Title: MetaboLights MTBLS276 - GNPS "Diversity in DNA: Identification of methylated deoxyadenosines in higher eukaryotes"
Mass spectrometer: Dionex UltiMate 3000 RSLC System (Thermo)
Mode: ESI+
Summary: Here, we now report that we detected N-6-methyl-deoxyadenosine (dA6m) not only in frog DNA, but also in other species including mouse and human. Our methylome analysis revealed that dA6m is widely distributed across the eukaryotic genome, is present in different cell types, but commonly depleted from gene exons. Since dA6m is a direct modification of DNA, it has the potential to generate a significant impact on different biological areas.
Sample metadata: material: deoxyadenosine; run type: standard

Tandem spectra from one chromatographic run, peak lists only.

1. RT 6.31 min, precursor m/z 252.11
peak	mz	Relative intensity
1	59.049	51
2	101.060	44
3	104.071	35
4	123.081	17
5	125.059	9
6	133.101	9
7	136.062	18
8	146.081	18
9	148.077	17
10	165.091	10
11	167.107	8
12	175.113	13
13	182.031	29
14	187.028	17
15	188.023	37
16	193.084	100
17	194.087	10
18	206.032	40
19	210.027	49
20	210.970	19
21	211.976	50
22	235.133	10

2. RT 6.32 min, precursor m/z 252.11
peak	mz	Relative intensity
1	59.049	52
2	95.085	10
3	101.060	38
4	104.070	47
5	123.080	22
6	146.081	25
7	162.948	12
8	165.091	22
9	182.031	33
10	187.028	11
11	188.022	42
12	193.084	100
13	193.123	10
14	195.101	9
15	200.043	11
16	206.033	41
17	209.116	13
18	210.027	68
19	210.969	12
20	211.977	44
21	233.115	10
22	235.135	16

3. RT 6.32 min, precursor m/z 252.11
peak	mz	Relative intensity
1	59.049	70
2	101.060	66
3	104.070	43
4	117.091	11
5	123.080	28
6	136.062	27
7	146.081	38
8	162.948	11
9	165.090	13
10	167.107	13
11	178.039	24
12	182.031	35
13	187.027	21
14	188.022	41
15	193.084	100
16	193.122	11
17	195.100	20
18	206.033	46
19	210.026	63
20	210.968	18
21	211.977	39
22	235.133	11

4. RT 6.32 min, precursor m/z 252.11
peak	mz	Relative intensity
1	59.049	66
2	87.044	10
3	101.060	70
4	104.071	46
5	109.065	9
6	123.080	26
7	135.081	9
8	136.062	29
9	146.081	21
10	149.096	10
11	162.948	11
12	175.112	17
13	182.031	21
14	188.023	34
15	193.084	100
16	194.087	19
17	197.118	22
18	206.033	36
19	210.026	43
20	210.969	11
21	211.977	49
22	235.133	22

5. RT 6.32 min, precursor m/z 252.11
peak	mz	Relative intensity
1	59.049	81
2	95.086	15
3	101.060	100
4	104.071	54
5	123.080	32
6	136.062	30
7	146.081	38
8	162.948	23
9	167.107	15
10	175.112	14
11	182.032	30
12	187.028	26
13	188.023	43
14	193.084	91
15	193.122	14
16	194.088	14
17	195.101	29
18	197.117	25
19	206.033	55
20	210.026	72
21	211.977	64
22	235.132	23

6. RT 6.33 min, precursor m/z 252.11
peak	mz	Relative intensity
1	59.049	81
2	101.060	100
3	104.070	61
4	109.065	15
5	109.101	14
6	117.091	25
7	123.042	15
8	123.080	42
9	125.059	29
10	136.062	26
11	146.081	35
12	162.948	27
13	175.112	16
14	182.031	33
15	187.028	27
16	188.022	70
17	193.084	94
18	195.101	31
19	197.118	27
20	206.033	66
21	210.026	77
22	211.976	82

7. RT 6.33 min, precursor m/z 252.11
peak	mz	Relative intensity
1	59.049	79
2	101.060	100
3	104.070	39
4	107.086	13
5	113.060	14
6	123.080	33
7	136.062	15
8	146.081	38
9	162.948	14
10	165.091	28
11	182.031	55
12	187.028	32
13	188.023	55
14	191.107	12
15	193.084	98
16	193.122	15
17	197.118	13
18	206.033	63
19	210.027	81
20	210.970	26
21	211.977	59
22	235.134	13

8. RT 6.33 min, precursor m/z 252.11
peak	mz	Relative intensity
1	59.049	62
2	101.060	100
3	104.071	45
4	123.080	31
5	136.062	11
6	146.081	29
7	162.948	19
8	165.091	21
9	182.032	28
10	187.028	12
11	188.023	38
12	191.107	11
13	193.084	82
14	193.122	19
15	195.101	11
16	197.117	11
17	206.033	51
18	209.117	11
19	210.026	69
20	210.970	24
21	211.977	49
22	235.133	17

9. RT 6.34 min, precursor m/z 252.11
peak	mz	Relative intensity
1	59.049	40
2	101.060	100
3	104.070	33
4	117.090	9
5	123.042	8
6	123.080	15
7	136.062	21
8	146.081	20
9	175.112	9
10	182.031	30
11	187.028	19
12	188.023	24
13	191.106	10
14	193.084	62
15	193.122	9
16	195.102	17
17	197.118	13
18	206.033	37
19	210.026	40
20	210.969	8
21	211.977	46
22	235.133	17

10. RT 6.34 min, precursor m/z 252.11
peak	mz	Relative intensity
1	59.049	44
2	101.060	100
3	104.071	36
4	111.044	7
5	117.091	7
6	123.080	18
7	125.060	8
8	146.081	24
9	162.948	10
10	165.091	14
11	175.111	13
12	182.031	21
13	188.022	31
14	191.106	17
15	193.084	50
16	193.122	10
17	195.101	9
18	197.117	16
19	206.033	43
20	210.026	47
21	211.977	30
22	235.133	7

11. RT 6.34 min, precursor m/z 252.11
peak	mz	Relative intensity
1	59.049	48
2	101.060	100
3	104.071	39
4	123.080	16
5	133.101	8
6	136.062	15
7	146.081	16
8	165.091	17
9	175.112	8
10	182.031	22
11	187.028	15
12	188.023	22
13	189.091	13
14	191.107	22
15	193.084	46
16	195.101	17
17	197.117	8
18	206.033	39
19	210.026	43
20	210.969	18
21	211.978	38
22	235.132	16

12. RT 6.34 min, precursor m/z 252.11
peak	mz	Relative intensity
1	59.049	39
2	95.086	7
3	101.060	100
4	104.071	26
5	113.060	8
6	123.080	23
7	133.101	8
8	136.062	20
9	146.081	19
10	149.096	7
11	162.948	6
12	165.091	23
13	182.032	27
14	188.022	31
15	191.107	24
16	193.084	33
17	195.101	10
18	197.117	14
19	206.033	29
20	209.116	6
21	210.027	33
22	211.977	34

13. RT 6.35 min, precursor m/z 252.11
peak	mz	Relative intensity
1	59.049	38
2	101.060	100
3	104.070	29
4	107.085	6
5	123.080	14
6	136.062	17
7	146.081	19
8	162.949	10
9	165.091	16
10	182.031	16
11	188.024	30
12	191.106	15
13	193.083	29
14	193.122	6
15	195.100	12
16	204.105	6
17	206.033	28
18	207.102	13
19	210.026	43
20	210.969	14
21	211.976	21
22	235.096	6

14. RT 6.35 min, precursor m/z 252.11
peak	mz	Relative intensity
1	59.049	30
2	95.085	5
3	101.060	100
4	104.071	21
5	123.080	5
6	146.081	13
7	162.948	11
8	165.091	14
9	170.013	5
10	178.038	4
11	182.032	17
12	188.023	14
13	191.107	12
14	193.084	23
15	195.100	10
16	206.033	27
17	207.101	5
18	209.117	5
19	210.027	29
20	210.969	5
21	211.977	19
22	235.132	10

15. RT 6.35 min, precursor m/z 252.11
peak	mz	Relative intensity
1	59.049	23
2	101.060	100
3	104.071	19
4	111.044	4
5	123.080	9
6	136.062	5
7	146.081	8
8	148.077	5
9	149.097	5
10	162.948	4
11	165.090	17
12	182.031	15
13	187.027	7
14	188.023	17
15	191.106	13
16	193.084	25
17	195.101	11
18	206.033	17
19	210.027	22
20	210.970	9
21	211.977	20
22	235.131	4

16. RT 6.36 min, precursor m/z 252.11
peak	mz	Relative intensity
1	59.049	23
2	101.060	100
3	104.071	16
4	123.080	9
5	136.062	13
6	146.081	11
7	163.111	5
8	164.021	5
9	165.091	19
10	182.031	12
11	187.029	9
12	188.023	12
13	189.091	5
14	191.107	20
15	193.084	16
16	206.033	21
17	207.102	4
18	210.026	20
19	210.969	12
20	211.977	20
21	233.116	4
22	235.132	5

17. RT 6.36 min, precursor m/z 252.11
peak	mz	Relative intensity
1	59.049	25
2	101.060	100
3	104.070	18
4	107.086	4
5	123.080	8
6	125.059	4
7	146.081	11
8	149.096	8
9	162.948	5
10	165.091	18
11	182.031	9
12	187.028	9
13	188.021	15
14	189.091	3
15	191.106	13
16	193.084	20
17	195.101	4
18	197.117	8
19	206.033	19
20	210.027	19
21	210.969	10
22	211.977	18

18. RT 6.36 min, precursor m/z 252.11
peak	mz	Relative intensity
1	59.049	21
2	101.060	100
3	104.071	14
4	113.060	4
5	121.101	4
6	123.080	12
7	125.060	4
8	136.062	11
9	146.081	8
10	163.112	5
11	165.091	20
12	182.031	14
13	187.027	8
14	188.023	14
15	191.106	15
16	193.084	13
17	193.122	7
18	195.101	8
19	206.033	18
20	210.026	20
21	210.969	8
22	211.977	19

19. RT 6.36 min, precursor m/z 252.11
peak	mz	Relative intensity
1	59.049	22
2	101.060	100
3	104.071	13
4	123.080	3
5	136.061	8
6	146.081	8
7	149.097	5
8	165.091	13
9	178.039	4
10	182.032	10
11	187.028	7
12	188.022	12
13	191.107	11
14	193.084	13
15	193.123	3
16	195.101	10
17	197.117	3
18	206.034	17
19	210.026	21
20	210.969	3
21	211.977	13
22	233.116	6

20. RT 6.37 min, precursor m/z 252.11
peak	mz	Relative intensity
1	59.049	19
2	95.085	3
3	101.060	100
4	104.071	15
5	123.080	7
6	136.062	8
7	146.081	9
8	148.077	4
9	162.948	4
10	165.091	19
11	175.112	4
12	182.032	13
13	187.027	8
14	188.022	13
15	191.107	18
16	193.084	18
17	193.122	4
18	206.033	16
19	210.027	21
20	210.970	8
21	211.977	15
22	235.132	7

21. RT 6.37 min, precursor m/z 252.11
peak	mz	Relative intensity
1	59.049	21
2	101.060	100
3	104.070	13
4	117.091	6
5	123.080	6
6	136.062	4
7	146.081	10
8	149.097	3
9	162.948	3
10	165.091	11
11	175.112	3
12	182.031	9
13	187.029	6
14	188.023	15
15	191.107	12
16	193.084	15
17	193.122	4
18	195.101	4
19	206.033	13
20	210.026	19
21	210.968	5
22	211.977	14

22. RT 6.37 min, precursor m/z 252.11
peak	mz	Relative intensity
1	59.049	27
2	101.060	100
3	104.070	17
4	117.091	4
5	123.080	9
6	136.062	9
7	146.081	11
8	149.096	8
9	162.948	10
10	165.091	12
11	182.032	15
12	187.028	10
13	188.023	14
14	191.106	14
15	193.084	18
16	193.123	4
17	206.033	13
18	210.026	25
19	210.970	7
20	211.977	19
21	229.075	4
22	235.134	4

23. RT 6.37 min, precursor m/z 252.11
peak	mz	Relative intensity
1	59.049	27
2	101.060	100
3	104.070	15
4	109.065	4
5	113.060	4
6	123.081	8
7	136.062	7
8	146.081	8
9	148.078	4
10	164.021	4
11	165.091	16
12	170.012	7
13	182.032	9
14	187.028	11
15	188.023	13
16	191.106	14
17	193.084	13
18	195.101	4
19	206.033	14
20	210.026	24
21	210.970	7
22	211.977	17

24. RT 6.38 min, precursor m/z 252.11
peak	mz	Relative intensity
1	59.049	23
2	101.060	100
3	104.070	14
4	107.086	4
5	123.080	7
6	146.081	10
7	162.948	4
8	164.021	4
9	165.091	14
10	170.012	4
11	180.959	4
12	182.031	11
13	187.028	10
14	188.023	16
15	191.107	12
16	193.085	10
17	193.122	9
18	206.034	11
19	210.026	20
20	210.968	4
21	211.977	23
22	235.133	7

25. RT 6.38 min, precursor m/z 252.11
peak	mz	Relative intensity
1	59.049	25
2	101.060	100
3	104.070	13
4	123.080	10
5	125.060	7
6	136.061	8
7	146.081	8
8	148.078	4
9	162.949	4
10	165.091	16
11	182.032	12
12	187.028	9
13	188.023	13
14	191.106	14
15	193.085	19
16	193.122	7
17	195.101	5
18	206.033	17
19	207.101	4
20	210.026	23
21	210.969	8
22	211.976	20

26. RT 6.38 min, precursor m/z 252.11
peak	mz	Relative intensity
1	59.049	32
2	101.060	100
3	104.070	15
4	123.080	11
5	136.062	13
6	146.081	15
7	149.096	5
8	165.091	16
9	182.032	12
10	187.028	13
11	188.023	20
12	191.106	17
13	193.085	11
14	197.118	10
15	205.038	5
16	206.033	25
17	207.102	9
18	210.026	27
19	210.968	8
20	211.030	5
21	211.978	21
22	235.133	11

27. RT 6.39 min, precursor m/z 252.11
peak	mz	Relative intensity
1	59.049	25
2	95.085	5
3	101.060	100
4	104.071	15
5	117.092	6
6	123.080	10
7	125.060	5
8	136.062	5
9	146.081	13
10	165.091	14
11	182.031	14
12	187.028	11
13	188.023	17
14	191.107	14
15	193.085	12
16	193.123	5
17	206.033	20
18	207.102	8
19	210.026	26
20	210.969	12
21	211.977	24
22	229.074	5

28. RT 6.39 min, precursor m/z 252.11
peak	mz	Relative intensity
1	59.049	28
2	101.060	100
3	104.070	17
4	123.080	12
5	125.060	10
6	136.062	10
7	146.081	15
8	162.948	13
9	165.091	12
10	182.031	22
11	187.028	15
12	188.023	19
13	191.107	10
14	193.085	17
15	193.122	5
16	195.101	5
17	206.034	20
18	209.117	5
19	210.026	32
20	210.970	12
21	211.977	18
22	229.074	6

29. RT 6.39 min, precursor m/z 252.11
peak	mz	Relative intensity
1	59.049	28
2	101.060	100
3	104.071	19
4	111.044	6
5	123.080	14
6	125.060	12
7	136.062	11
8	146.081	13
9	162.949	5
10	163.110	10
11	165.091	10
12	182.032	15
13	187.028	12
14	188.023	16
15	191.106	6
16	193.085	19
17	195.101	12
18	206.033	22
19	210.026	28
20	211.977	24
21	229.076	13
22	233.115	5

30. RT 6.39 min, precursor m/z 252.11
peak	mz	Relative intensity
1	59.049	34
2	101.060	100
3	104.070	24
4	113.059	7
5	123.080	17
6	136.062	15
7	146.081	19
8	149.096	11
9	165.091	7
10	170.013	6
11	182.031	24
12	187.027	6
13	188.023	29
14	193.085	19
15	193.122	7
16	195.100	6
17	204.104	6
18	206.033	26
19	210.026	43
20	210.970	14
21	211.977	33
22	229.074	20

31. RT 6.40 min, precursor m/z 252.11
peak	mz	Relative intensity
1	59.049	50
2	101.060	100
3	104.071	33
4	123.080	19
5	125.060	15
6	136.062	14
7	146.081	27
8	148.077	8
9	149.096	15
10	165.090	8
11	170.013	8
12	182.032	21
13	187.028	16
14	188.023	26
15	193.085	24
16	193.123	8
17	195.101	15
18	197.117	16
19	206.033	32
20	210.026	35
21	211.977	35
22	229.075	17

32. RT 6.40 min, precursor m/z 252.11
peak	mz	Relative intensity
1	59.049	47
2	101.060	100
3	104.071	24
4	113.060	7
5	123.080	14
6	125.060	15
7	146.081	19
8	165.091	14
9	182.031	26
10	187.028	19
11	188.023	24
12	193.085	19
13	193.123	13
14	195.101	18
15	205.039	13
16	206.034	36
17	210.027	43
18	210.970	15
19	211.977	36
20	229.075	30
21	235.133	13
22	247.084	14

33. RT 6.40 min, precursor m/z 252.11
peak	mz	Relative intensity
1	59.049	61
2	101.060	100
3	104.070	30
4	117.091	11
5	123.080	20
6	125.060	21
7	136.062	12
8	146.081	29
9	165.090	11
10	182.031	38
11	187.028	28
12	188.022	38
13	193.085	24
14	193.122	11
15	197.116	11
16	206.033	41
17	210.027	58
18	210.968	17
19	211.978	37
20	229.074	45
21	235.134	18
22	247.086	11

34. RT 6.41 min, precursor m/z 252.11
peak	mz	Relative intensity
1	59.049	70
2	101.060	100
3	104.071	44
4	123.080	31
5	136.062	28
6	146.081	38
7	148.077	28
8	165.090	22
9	175.112	13
10	182.031	42
11	188.023	50
12	191.107	12
13	193.085	34
14	193.122	14
15	195.101	13
16	206.033	50
17	210.026	66
18	210.970	24
19	211.977	64
20	229.075	56
21	233.116	13
22	235.133	27

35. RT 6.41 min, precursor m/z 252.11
peak	mz	Relative intensity
1	59.049	74
2	97.065	13
3	101.060	100
4	104.071	45
5	107.085	12
6	123.042	13
7	123.080	23
8	125.060	33
9	136.062	24
10	146.081	31
11	182.031	44
12	187.028	27
13	188.023	42
14	193.084	35
15	195.101	34
16	197.117	12
17	206.033	50
18	210.026	76
19	211.977	68
20	229.074	63
21	233.117	22
22	247.086	23

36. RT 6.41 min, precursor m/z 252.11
peak	mz	Relative intensity
1	59.049	86
2	101.060	85
3	104.071	62
4	113.060	14
5	123.080	36
6	125.060	27
7	136.061	26
8	146.081	31
9	163.111	15
10	165.091	26
11	182.031	45
12	187.028	32
13	188.024	30
14	193.085	45
15	193.122	23
16	206.033	78
17	210.026	100
18	210.969	33
19	211.978	70
20	229.074	65
21	233.116	27
22	247.085	24

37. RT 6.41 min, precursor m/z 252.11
peak	mz	Relative intensity
1	59.049	94
2	101.060	96
3	104.070	67
4	107.086	18
5	111.044	18
6	113.060	18
7	123.080	40
8	125.060	32
9	136.062	41
10	146.081	45
11	163.110	32
12	182.031	51
13	188.023	57
14	193.084	47
15	195.102	28
16	197.117	17
17	206.033	86
18	210.026	94
19	210.970	32
20	211.978	84
21	229.074	100
22	247.086	30

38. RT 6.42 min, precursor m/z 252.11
peak	mz	Relative intensity
1	59.049	100
2	101.060	93
3	104.070	60
4	113.060	18
5	123.080	50
6	125.060	32
7	136.062	30
8	146.081	41
9	163.110	31
10	182.032	36
11	187.028	29
12	188.023	53
13	193.085	49
14	195.101	19
15	197.117	18
16	206.033	66
17	210.026	77
18	210.968	26
19	211.977	87
20	229.075	81
21	235.133	37
22	247.085	27

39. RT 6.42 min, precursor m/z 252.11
peak	mz	Relative intensity
1	59.049	91
2	101.060	99
3	104.070	52
4	113.060	32
5	123.080	33
6	125.060	34
7	136.062	32
8	146.081	36
9	163.110	33
10	165.091	29
11	182.031	32
12	188.023	64
13	193.085	36
14	195.101	35
15	205.121	31
16	206.034	52
17	210.027	75
18	210.969	38
19	211.977	81
20	229.074	100
21	235.133	26
22	247.084	51

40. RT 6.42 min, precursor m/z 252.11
peak	mz	Relative intensity
1	59.049	88
2	95.085	18
3	101.060	70
4	104.071	61
5	123.080	32
6	146.081	51
7	163.110	44
8	182.031	57
9	187.028	16
10	188.022	70
11	193.085	52
12	195.100	16
13	205.121	29
14	206.033	62
15	210.026	100
16	210.969	16
17	211.030	17
18	211.977	87
19	229.075	93
20	233.116	32
21	235.133	18
22	247.085	33

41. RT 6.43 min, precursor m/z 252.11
peak	mz	Relative intensity
1	59.049	75
2	101.060	66
3	104.070	59
4	111.044	33
5	123.080	34
6	136.062	18
7	146.081	48
8	163.110	65
9	180.958	26
10	182.032	41
11	187.028	33
12	188.023	50
13	189.127	31
14	193.085	52
15	195.101	30
16	206.033	68
17	210.026	88
18	210.968	30
19	211.977	87
20	229.075	100
21	233.117	35
22	247.085	37

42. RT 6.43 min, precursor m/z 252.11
peak	mz	Relative intensity
1	59.049	95
2	101.060	76
3	104.071	52
4	111.044	19
5	123.080	33
6	136.062	39
7	146.081	46
8	163.110	62
9	170.012	32
10	182.032	49
11	188.022	72
12	189.127	30
13	193.085	47
14	193.122	32
15	195.101	42
16	205.121	18
17	206.033	74
18	210.026	100
19	211.976	85
20	229.075	98
21	233.116	50
22	247.086	36

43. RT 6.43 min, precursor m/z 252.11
peak	mz	Relative intensity
1	59.049	74
2	101.060	51
3	104.071	53
4	123.080	33
5	125.059	26
6	136.061	24
7	146.081	43
8	163.109	48
9	182.032	43
10	187.026	27
11	188.022	51
12	189.125	27
13	193.084	53
14	195.100	32
15	205.119	28
16	206.033	55
17	210.026	82
18	210.968	28
19	211.977	59
20	229.075	100
21	233.115	44
22	247.084	41

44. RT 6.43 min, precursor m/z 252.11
peak	mz	Relative intensity
1	59.049	71
2	101.060	44
3	104.071	51
4	111.044	26
5	113.060	26
6	123.080	29
7	125.060	28
8	146.081	37
9	163.110	62
10	182.032	47
11	188.022	48
12	189.126	27
13	193.085	40
14	193.122	29
15	195.101	39
16	197.118	30
17	206.034	56
18	210.026	57
19	211.977	62
20	229.075	100
21	233.115	41
22	247.085	34

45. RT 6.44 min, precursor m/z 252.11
peak	mz	Relative intensity
1	59.049	87
2	101.060	63
3	104.071	45
4	123.042	28
5	123.080	34
6	146.081	36
7	162.948	27
8	163.110	82
9	182.032	36
10	188.023	51
11	189.127	28
12	193.085	39
13	193.123	29
14	195.101	47
15	205.121	25
16	206.033	61
17	210.027	56
18	211.977	71
19	229.075	100
20	233.114	49
21	235.133	28
22	247.086	29

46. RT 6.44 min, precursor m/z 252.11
peak	mz	Relative intensity
1	59.049	60
2	101.059	33
3	104.070	46
4	123.080	29
5	136.061	28
6	146.080	26
7	163.109	64
8	175.111	25
9	182.031	32
10	188.023	40
11	189.125	28
12	193.085	42
13	193.122	30
14	195.099	35
15	205.119	31
16	206.034	43
17	210.026	77
18	211.977	59
19	229.074	100
20	233.114	35
21	235.132	23
22	247.084	29

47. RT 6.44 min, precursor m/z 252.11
peak	mz	Relative intensity
1	59.049	66
2	101.059	44
3	104.071	55
4	123.080	42
5	146.080	37
6	148.076	30
7	163.109	92
8	164.112	26
9	182.031	48
10	188.023	47
11	189.125	30
12	193.083	40
13	193.121	32
14	195.099	37
15	205.119	28
16	206.034	58
17	210.027	68
18	210.967	25
19	211.978	77
20	229.074	100
21	233.114	50
22	247.084	44

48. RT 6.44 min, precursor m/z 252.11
peak	mz	Relative intensity
1	59.049	57
2	101.059	32
3	104.070	61
4	123.041	29
5	123.080	31
6	125.059	24
7	136.061	28
8	146.080	33
9	163.109	74
10	175.111	26
11	182.031	41
12	188.023	46
13	189.125	26
14	193.084	38
15	193.121	26
16	205.120	28
17	206.033	47
18	210.027	77
19	211.977	67
20	229.074	100
21	233.115	62
22	247.086	44

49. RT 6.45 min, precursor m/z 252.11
peak	mz	Relative intensity
1	59.049	42
2	101.059	28
3	104.070	37
4	111.005	22
5	123.080	32
6	136.061	23
7	146.080	31
8	163.109	100
9	182.031	39
10	188.023	39
11	189.125	23
12	193.084	33
13	193.122	25
14	195.100	23
15	205.119	31
16	206.034	42
17	210.026	54
18	210.969	29
19	211.977	55
20	229.074	65
21	233.115	41
22	247.083	21

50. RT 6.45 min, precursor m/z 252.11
peak	mz	Relative intensity
1	59.049	65
2	101.059	47
3	104.071	76
4	111.043	31
5	123.080	52
6	125.059	29
7	136.061	34
8	146.081	52
9	162.947	28
10	163.109	88
11	182.030	44
12	188.022	49
13	193.084	53
14	195.100	50
15	205.119	39
16	206.033	55
17	210.026	100
18	210.968	40
19	211.978	80
20	229.075	88
21	233.114	66
22	247.083	41

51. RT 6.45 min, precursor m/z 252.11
peak	mz	Relative intensity
1	59.049	91
2	104.071	62
3	107.085	32
4	113.059	33
5	123.079	46
6	136.061	38
7	146.081	45
8	163.109	100
9	182.031	52
10	187.027	34
11	188.023	62
12	189.125	34
13	193.084	40
14	193.121	46
15	195.099	43
16	205.120	35
17	206.034	76
18	210.027	96
19	211.977	88
20	229.075	83
21	233.114	67
22	235.131	40

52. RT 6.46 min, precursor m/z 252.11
peak	mz	Relative intensity
1	59.049	64
2	101.059	44
3	104.070	64
4	113.059	30
5	123.079	36
6	136.061	32
7	137.095	30
8	146.081	51
9	163.109	100
10	182.030	36
11	188.022	61
12	193.084	50
13	193.121	35
14	195.099	39
15	205.119	42
16	206.034	55
17	210.027	78
18	211.977	83
19	229.075	74
20	233.115	58
21	235.131	31
22	247.084	41

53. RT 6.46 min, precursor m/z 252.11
peak	mz	Relative intensity
1	59.049	75
2	101.059	40
3	104.071	68
4	113.059	34
5	123.080	39
6	125.059	35
7	136.061	41
8	146.081	57
9	163.109	100
10	182.030	41
11	188.023	56
12	189.125	33
13	193.083	44
14	195.100	49
15	205.121	53
16	206.034	54
17	210.026	58
18	210.968	35
19	211.977	84
20	229.075	99
21	233.114	64
22	247.083	36

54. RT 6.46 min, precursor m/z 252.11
peak	mz	Relative intensity
1	59.049	69
2	101.059	29
3	104.071	54
4	123.080	14
5	146.081	36
6	163.109	100
7	165.090	16
8	175.111	14
9	182.031	38
10	187.027	15
11	188.023	59
12	193.083	42
13	193.121	26
14	195.101	44
15	205.119	34
16	206.033	53
17	210.026	60
18	210.969	34
19	211.977	74
20	229.074	71
21	233.116	62
22	235.131	35

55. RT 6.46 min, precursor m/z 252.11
peak	mz	Relative intensity
1	59.049	75
2	101.060	33
3	104.071	72
4	113.060	33
5	123.042	33
6	123.080	57
7	125.059	33
8	136.062	34
9	146.081	52
10	163.110	95
11	175.112	34
12	182.032	43
13	188.023	45
14	193.085	45
15	195.101	47
16	205.121	45
17	206.033	78
18	210.026	100
19	210.970	36
20	211.977	79
21	229.075	80
22	233.115	72

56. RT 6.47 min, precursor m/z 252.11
peak	mz	Relative intensity
1	59.049	91
2	89.060	27
3	101.060	33
4	104.070	57
5	113.060	29
6	123.080	51
7	136.062	42
8	146.081	42
9	148.077	27
10	163.109	100
11	182.032	40
12	188.023	55
13	189.126	31
14	193.085	39
15	195.101	47
16	205.121	40
17	206.033	51
18	210.026	82
19	211.977	71
20	229.074	62
21	233.115	66
22	235.132	26

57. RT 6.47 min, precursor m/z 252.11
peak	mz	Relative intensity
1	59.049	95
2	101.060	40
3	104.070	67
4	113.059	41
5	123.080	43
6	136.062	37
7	146.081	33
8	163.110	93
9	175.112	29
10	182.032	52
11	188.022	59
12	189.126	44
13	193.085	47
14	193.122	40
15	195.101	60
16	205.121	36
17	206.034	65
18	210.027	100
19	210.970	30
20	211.977	91
21	229.075	55
22	233.115	71

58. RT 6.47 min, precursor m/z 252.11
peak	mz	Relative intensity
1	59.049	100
2	101.060	38
3	104.070	74
4	113.060	45
5	123.080	62
6	136.062	47
7	146.081	43
8	163.109	90
9	182.032	58
10	188.023	36
11	189.127	42
12	193.084	43
13	193.123	36
14	195.101	59
15	204.104	33
16	205.121	35
17	206.033	58
18	210.027	85
19	211.977	99
20	229.075	46
21	233.114	60
22	235.133	50

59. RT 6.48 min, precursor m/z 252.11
peak	mz	Relative intensity
1	59.049	87
2	101.060	34
3	104.071	81
4	113.060	40
5	123.080	38
6	146.081	48
7	148.077	29
8	149.096	31
9	163.109	83
10	182.031	54
11	187.029	18
12	188.023	55
13	193.085	45
14	193.122	18
15	195.101	57
16	197.117	29
17	206.034	48
18	210.026	72
19	211.977	100
20	229.075	40
21	233.116	40
22	235.133	28

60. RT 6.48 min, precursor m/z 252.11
peak	mz	Relative intensity
1	59.049	72
2	101.059	38
3	104.071	96
4	111.044	31
5	113.060	38
6	123.080	41
7	125.060	35
8	146.081	46
9	148.078	32
10	163.109	86
11	182.031	53
12	188.023	67
13	193.085	42
14	193.123	29
15	195.102	61
16	206.033	58
17	210.026	87
18	210.969	37
19	211.977	100
20	229.074	30
21	233.114	56
22	235.133	37

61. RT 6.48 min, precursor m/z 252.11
peak	mz	Relative intensity
1	59.049	81
2	104.071	97
3	113.060	55
4	116.070	20
5	123.081	67
6	125.060	36
7	136.062	33
8	146.081	42
9	162.948	38
10	163.110	76
11	182.031	41
12	188.023	63
13	193.086	47
14	193.122	45
15	195.102	70
16	205.121	32
17	206.034	79
18	210.026	100
19	211.977	96
20	229.075	41
21	233.114	65
22	235.133	34

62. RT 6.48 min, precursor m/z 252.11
peak	mz	Relative intensity
1	59.049	78
2	101.060	28
3	104.071	74
4	113.060	40
5	123.080	50
6	125.060	26
7	136.062	39
8	146.081	38
9	163.109	47
10	165.091	27
11	175.112	29
12	182.031	62
13	188.023	49
14	193.085	51
15	195.101	64
16	205.121	28
17	206.033	72
18	210.026	92
19	211.977	100
20	229.074	35
21	233.114	22
22	235.132	25

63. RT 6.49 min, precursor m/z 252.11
peak	mz	Relative intensity
1	59.049	88
2	101.060	31
3	104.070	100
4	111.044	43
5	113.060	48
6	123.081	43
7	136.062	30
8	146.081	35
9	148.078	39
10	163.109	65
11	182.031	61
12	187.028	28
13	188.022	70
14	193.085	56
15	193.122	48
16	195.102	75
17	206.034	85
18	210.026	91
19	211.977	95
20	229.075	50
21	233.116	31
22	235.133	30
